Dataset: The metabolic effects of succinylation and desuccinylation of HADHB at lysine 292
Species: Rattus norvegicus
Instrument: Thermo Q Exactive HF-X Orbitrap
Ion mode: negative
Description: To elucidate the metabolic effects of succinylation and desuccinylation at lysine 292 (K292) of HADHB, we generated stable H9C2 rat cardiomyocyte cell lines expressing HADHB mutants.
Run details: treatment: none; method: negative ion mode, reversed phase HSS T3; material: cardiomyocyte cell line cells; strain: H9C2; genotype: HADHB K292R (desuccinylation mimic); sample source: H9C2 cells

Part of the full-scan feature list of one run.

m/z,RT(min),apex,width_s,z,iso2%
484.2738,8.14,3.9e5,16,-,-
585.4569,8.14,3.6e5,11,-,-
420.2240,8.15,1.1e6,14,1,-
737.5309,8.15,6.4e5,9,-,-
320.2704,8.16,4.3e5,9,-,-
496.3171,8.16,4.0e5,7,-,-
739.5070,8.16,3.7e5,15,-,-
759.5174,8.16,3.7e5,17,-,-
771.5130,8.18,2.0e6,29,-,-
795.5124,8.18,1.8e6,16,1,-
464.3134,8.18,1.6e6,18,-,-
698.5160,8.18,8.9e5,18,-,-
719.4890,8.18,4.6e5,21,-,-
510.2913,8.18,4.5e5,15,-,-
743.4845,8.18,4.5e5,24,-,-
819.5146,8.19,3.3e6,21,1,-
421.3683,8.19,2.3e6,6,1,-
773.5290,8.19,2.1e6,18,-,-
790.5370,8.19,1.5e6,16,1,-
793.4990,8.19,1.5e6,11,1,-
792.5585,8.19,8.6e5,21,-,-
760.5309,8.19,8.3e5,18,-,-
817.5025,8.19,6.8e5,12,-,-
457.3463,8.19,5.9e5,5,-,-
843.5132,8.19,5.4e5,10,-,-
789.5230,8.19,5.1e5,18,-,-
355.1579,8.19,4.6e5,7,-,-
674.5080,8.19,3.8e5,10,-,-
460.3436,8.20,6.9e5,8,-,-
291.2100,8.20,4.2e5,3,-,-
681.5013,8.20,3.9e5,5,-,-
776.5541,8.23,1.9e6,18,1,-
356.2636,8.23,1.2e6,6,-,-
679.5098,8.23,8.3e5,20,-,-
761.5325,8.23,3.6e5,11,-,-
323.2581,8.24,3.5e6,5,1,-
762.5026,8.24,8.4e5,10,1,-
765.5291,8.24,6.3e5,18,-,-
734.5136,8.24,5.8e5,22,-,-
744.4864,8.24,4.4e5,19,-,-
766.5434,8.25,2.7e6,16,1,20
740.5230,8.25,5.2e5,17,-,-
714.5013,8.25,4.4e5,9,-,-
766.5331,8.26,3.0e6,11,-,-
736.5308,8.26,1.5e6,20,1,-
700.5304,8.26,1.3e6,17,1,-
339.2890,8.26,1.3e6,5,1,-
716.5260,8.26,1.1e6,21,1,-
726.5439,8.26,6.2e5,18,1,-
305.2848,8.26,4.1e5,4,-,-
80.2791,8.26,4.0e5,19,-,-
98.9481,8.26,3.9e5,19,-,-
342.2463,8.28,4.1e6,11,1,-
774.5462,8.28,4.0e6,21,-,-
307.2996,8.28,3.9e6,5,1,-
720.4953,8.28,3.4e6,20,1,-
627.5581,8.28,2.8e6,5,1,-
639.5573,8.28,2.6e6,5,1,-
186.0772,8.28,2.3e6,5,-,-
764.5167,8.28,1.6e6,15,-,-
742.5396,8.28,1.5e6,17,1,-
788.5240,8.28,9.1e5,20,-,-
271.2544,8.28,8.7e5,5,-,-
738.5033,8.28,7.5e5,20,-,-
672.5005,8.28,5.4e5,18,1,-
688.4876,8.28,5.4e5,11,-,-
387.2679,8.28,4.6e5,4,-,-
420.2964,8.28,3.9e5,5,-,-
778.5641,8.28,3.9e5,12,-,-
509.4572,8.29,2.0e6,9,1,-
327.2538,8.29,7.1e5,6,-,-
699.5176,8.29,4.3e5,20,-,-
714.5115,8.29,4.3e5,20,-,-
130.0401,8.30,3.1e6,5,-,-
133.0507,8.30,2.9e6,5,-,-
92.0242,8.30,2.3e6,4,-,-
147.0666,8.30,1.5e6,5,-,-
225.0885,8.30,1.2e6,5,-,-
198.0782,8.30,1.2e6,5,-,-
116.0242,8.30,1.2e6,5,-,-
109.0395,8.30,1.1e6,5,-,-
124.0506,8.30,9.0e5,5,-,-
325.2736,8.30,8.0e5,8,1,-
196.0618,8.30,7.2e5,5,-,-
474.2879,8.30,6.4e5,8,-,-
132.0555,8.32,1.6e6,5,-,-
341.3064,8.32,1.5e6,5,1,-
159.0664,8.32,1.2e6,6,-,-
108.0193,8.32,1.0e6,11,-,-
703.2170,8.33,2.4e6,4,1,45
296.2581,8.33,2.1e6,4,1,-
333.2799,8.33,1.9e6,5,1,-
372.2751,8.33,1.1e6,11,1,-
601.5118,8.33,5.6e5,15,-,-
295.2634,8.34,4.7e6,6,-,-
427.2984,8.34,1.8e6,5,-,-
600.5158,8.34,1.3e6,15,1,36
353.3048,8.34,1.0e6,5,1,-
727.2685,8.34,8.2e5,4,1,-
269.1948,8.35,3.7e5,5,-,-
